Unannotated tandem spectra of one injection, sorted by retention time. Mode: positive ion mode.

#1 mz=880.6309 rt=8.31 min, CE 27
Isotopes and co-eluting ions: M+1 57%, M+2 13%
(227.199, 1000)

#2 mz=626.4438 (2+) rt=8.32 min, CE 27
(81.069, 36)|(87.044, 37)|(89.059, 144)|(95.085, 60)|(109.101, 60)|(111.043, 41)|(133.085, 146)|(155.069, 46)|(173.500, 201)|(199.095, 33)|(199.168, 34)|(227.199, 926)|(228.202, 41)|(243.121, 53)|(255.230, 1000)|(256.233, 71)|(283.261, 57)|(287.147, 39)

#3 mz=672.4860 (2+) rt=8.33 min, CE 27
(89.059, 52)|(133.085, 74)|(173.494, 14)|(173.503, 50)|(177.111, 34)|(184.071, 16)|(227.126, 10)|(227.199, 24)|(255.230, 20)|(256.233, 10)|(319.221, 9)|(335.217, 22)|(336.220, 19)|(391.244, 11)|(392.245, 10)|(459.277, 28)|(672.485, 1000)|(841.291, 9)

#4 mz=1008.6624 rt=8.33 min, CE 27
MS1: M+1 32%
(321.131, 411)|(322.134, 659)|(377.192, 465)|(378.197, 854)|(379.199, 373)|(408.138, 507)|(408.166, 418)|(415.172, 441)|(416.177, 720)|(472.237, 467)|(488.197, 782)|(489.199, 659)|(526.244, 512)|(545.264, 381)|(600.322, 530)|(636.249, 1000)|(637.253, 710)|(654.259, 384)

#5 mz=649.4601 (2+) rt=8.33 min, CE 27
(89.059, 232)|(95.085, 90)|(111.044, 62)|(133.085, 222)|(133.101, 126)|(148.836, 56)|(148.847, 98)|(173.502, 111)|(177.112, 56)|(199.169, 62)|(227.199, 992)|(228.203, 351)|(243.122, 69)|(255.230, 1000)|(256.234, 401)|(283.262, 75)|(287.148, 65)|(339.288, 59)

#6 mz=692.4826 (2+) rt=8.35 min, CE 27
(87.044, 58)|(89.059, 180)|(95.085, 64)|(133.085, 232)|(171.137, 138)|(173.495, 189)|(173.505, 215)|(177.111, 82)|(184.072, 147)|(199.168, 97)|(216.922, 54)|(226.950, 121)|(227.199, 1000)|(243.121, 90)|(255.230, 964)|(256.234, 59)|(283.261, 164)|(311.292, 164)

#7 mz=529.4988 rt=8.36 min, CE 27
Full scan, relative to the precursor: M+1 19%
(133.100, 39)|(149.095, 17)|(201.203, 10)|(228.231, 11)|(245.228, 12)|(255.229, 37)|(256.234, 47)|(257.264, 11)|(272.257, 56)|(273.260, 62)|(283.261, 55)|(284.264, 54)|(300.287, 45)|(301.292, 46)|(407.660, 9)|(407.695, 10)|(467.462, 38)|(529.499, 1000)

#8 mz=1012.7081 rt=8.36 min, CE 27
(171.137, 109)|(199.168, 60)|(227.199, 1000)|(255.230, 42)|(283.261, 135)

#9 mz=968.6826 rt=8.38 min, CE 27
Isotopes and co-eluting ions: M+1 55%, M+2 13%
(171.137, 129)|(199.168, 55)|(227.199, 1000)|(255.230, 64)|(283.261, 133)|(484.470, 135)

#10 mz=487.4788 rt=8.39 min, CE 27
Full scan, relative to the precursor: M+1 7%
(133.101, 30)|(134.104, 27)|(135.107, 6)|(153.090, 5)|(207.100, 11)|(221.079, 11)|(255.230, 41)|(256.234, 110)|(256.262, 62)|(257.237, 125)|(257.265, 163)|(258.239, 63)|(258.268, 162)|(259.272, 52)|(276.278, 6)|(445.363, 7)|(487.479, 1000)

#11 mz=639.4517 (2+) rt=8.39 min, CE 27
(87.044, 34)|(89.059, 49)|(133.085, 68)|(148.824, 34)|(148.843, 58)|(148.853, 38)|(173.497, 48)|(177.111, 32)|(227.199, 970)|(228.202, 51)|(255.230, 1000)|(256.233, 59)|(277.215, 32)|(278.219, 43)|(283.263, 43)|(296.228, 33)|(576.469, 38)|(639.453, 170)

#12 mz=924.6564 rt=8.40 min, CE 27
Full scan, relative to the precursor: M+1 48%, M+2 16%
(171.137, 89)|(199.168, 62)|(227.199, 1000)|(255.230, 68)|(283.261, 104)|(337.271, 61)

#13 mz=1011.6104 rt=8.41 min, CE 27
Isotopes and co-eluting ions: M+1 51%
(90.061, 22)|(128.081, 19)|(131.030, 23)|(144.102, 24)|(160.863, 24)|(405.979, 29)|(406.015, 32)|(749.499, 29)|(757.370, 21)|(789.318, 23)|(1011.610, 1000)

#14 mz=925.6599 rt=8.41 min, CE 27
(81.070, 35)|(95.085, 39)|(227.199, 167)|(228.202, 64)|(337.271, 1000)

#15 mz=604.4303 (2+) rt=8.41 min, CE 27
(85.101, 39)|(89.059, 110)|(95.049, 37)|(109.101, 44)|(111.044, 59)|(133.085, 140)|(155.069, 38)|(173.495, 101)|(173.505, 99)|(177.111, 50)|(199.168, 65)|(227.199, 1000)|(243.121, 45)|(255.230, 887)|(256.234, 66)|(283.262, 52)|(407.456, 38)|(431.422, 39)

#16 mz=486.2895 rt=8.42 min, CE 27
(133.101, 271)|(134.104, 139)|(228.231, 37)|(229.234, 67)|(255.230, 392)|(256.234, 824)|(256.262, 565)|(257.237, 483)|(257.265, 1000)|(258.269, 561)|(275.276, 43)|(284.265, 39)|(285.268, 35)

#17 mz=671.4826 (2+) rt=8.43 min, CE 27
(173.502, 14)|(184.072, 29)|(227.199, 14)|(255.230, 14)|(319.222, 12)|(333.201, 7)|(335.217, 46)|(375.248, 13)|(391.243, 22)|(671.482, 1000)

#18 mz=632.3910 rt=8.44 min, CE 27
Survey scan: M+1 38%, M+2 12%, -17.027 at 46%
(91.054, 50)|(133.100, 1000)|(147.080, 210)|(149.095, 44)|(153.090, 38)|(319.188, 48)

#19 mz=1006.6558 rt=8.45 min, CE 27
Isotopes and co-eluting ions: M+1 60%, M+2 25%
(219.173, 219)|(321.131, 605)|(377.193, 682)|(415.173, 615)|(469.182, 489)|(471.235, 453)|(487.193, 1000)|(525.245, 439)|(527.298, 313)|(543.255, 472)|(563.223, 297)|(581.306, 344)|(599.317, 427)|(619.286, 217)|(635.245, 983)|(653.255, 461)|(691.307, 356)|(731.413, 201)

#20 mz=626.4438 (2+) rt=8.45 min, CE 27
(81.069, 69)|(89.059, 113)|(95.085, 86)|(133.085, 147)|(173.496, 143)|(173.506, 104)|(177.111, 79)|(199.169, 75)|(227.199, 1000)|(243.121, 61)|(255.230, 947)|(277.214, 95)|(279.230, 82)|(283.262, 82)|(291.193, 153)|(293.209, 64)|(309.204, 68)|(626.438, 127)

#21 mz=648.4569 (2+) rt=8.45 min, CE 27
(89.059, 119)|(95.085, 87)|(129.065, 205)|(130.049, 255)|(133.085, 220)|(133.100, 467)|(147.075, 118)|(147.079, 166)|(171.137, 101)|(173.503, 252)|(184.072, 80)|(199.168, 122)|(227.199, 990)|(255.230, 1000)|(283.261, 137)|(335.182, 86)|(367.257, 287)|(368.260, 291)

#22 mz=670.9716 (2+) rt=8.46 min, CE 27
(89.059, 220)|(133.085, 307)|(148.839, 192)|(148.849, 150)|(171.137, 178)|(173.502, 258)|(184.072, 633)|(199.168, 218)|(227.199, 986)|(255.230, 1000)|(256.233, 190)|(333.202, 141)|(335.218, 430)|(337.271, 186)|(338.275, 299)|(339.278, 184)|(391.243, 367)|(617.503, 388)

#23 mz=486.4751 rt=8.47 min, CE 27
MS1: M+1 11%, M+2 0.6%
(133.100, 30)|(134.104, 16)|(228.231, 51)|(229.234, 73)|(230.237, 31)|(255.230, 52)|(256.234, 106)|(256.262, 72)|(257.237, 70)|(257.265, 131)|(258.268, 76)|(283.261, 24)|(284.265, 61)|(285.268, 55)|(486.476, 1000)

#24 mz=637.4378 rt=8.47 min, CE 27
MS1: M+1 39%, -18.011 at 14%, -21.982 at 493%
(217.080, 258)|(257.111, 198)|(325.209, 160)|(339.188, 57)|(343.220, 40)|(355.183, 76)|(357.199, 1000)|(637.437, 700)

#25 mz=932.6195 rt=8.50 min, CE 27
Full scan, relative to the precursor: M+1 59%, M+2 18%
(203.105, 36)|(259.168, 1000)

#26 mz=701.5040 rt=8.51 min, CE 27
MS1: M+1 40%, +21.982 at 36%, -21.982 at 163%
(77.944, 29)|(86.096, 10)|(169.057, 11)|(184.072, 289)|(185.076, 29)|(392.754, 9)|(406.897, 12)|(406.932, 13)|(406.960, 12)|(445.265, 105)|(508.924, 10)|(554.450, 22)|(555.435, 21)|(684.476, 55)|(701.503, 1000)

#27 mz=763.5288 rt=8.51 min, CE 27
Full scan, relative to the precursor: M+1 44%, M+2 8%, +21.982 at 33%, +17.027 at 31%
(133.100, 7)|(184.072, 21)|(337.233, 10)|(763.528, 1000)

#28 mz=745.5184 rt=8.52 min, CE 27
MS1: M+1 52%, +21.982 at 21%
(184.072, 82)|(201.035, 12)|(203.051, 24)|(252.039, 6)|(256.027, 6)|(274.145, 5)|(286.787, 6)|(306.204, 6)|(313.074, 6)|(316.763, 5)|(407.495, 6)|(465.280, 63)|(467.295, 13)|(506.103, 7)|(509.788, 7)|(604.532, 7)|(654.204, 7)|(745.518, 1000)

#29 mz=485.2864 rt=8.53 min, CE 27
(88.075, 45)|(133.101, 528)|(228.231, 978)|(229.234, 807)|(246.241, 40)|(255.230, 746)|(256.234, 795)|(256.262, 863)|(257.265, 1000)|(283.261, 616)|(284.265, 914)

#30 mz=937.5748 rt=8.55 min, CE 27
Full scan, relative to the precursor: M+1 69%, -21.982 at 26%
(415.172, 86)|(416.176, 139)|(417.178, 123)|(418.181, 42)|(472.238, 114)|(473.242, 99)|(474.244, 54)|(528.299, 93)|(529.303, 103)|(530.306, 53)|(564.227, 53)|(565.231, 55)|(566.234, 40)|(621.294, 56)|(677.355, 47)|(733.419, 55)|(734.422, 45)|(937.574, 1000)

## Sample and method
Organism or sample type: Helicoverpa armigera
Instrument: Thermo Fusion Tribrid Orbitrap
Material: whole larvae
Treatment: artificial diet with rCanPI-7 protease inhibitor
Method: positive mode
Medium: artificial diet
Time: mid response (12-24 h)
This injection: sample source: Mid
Data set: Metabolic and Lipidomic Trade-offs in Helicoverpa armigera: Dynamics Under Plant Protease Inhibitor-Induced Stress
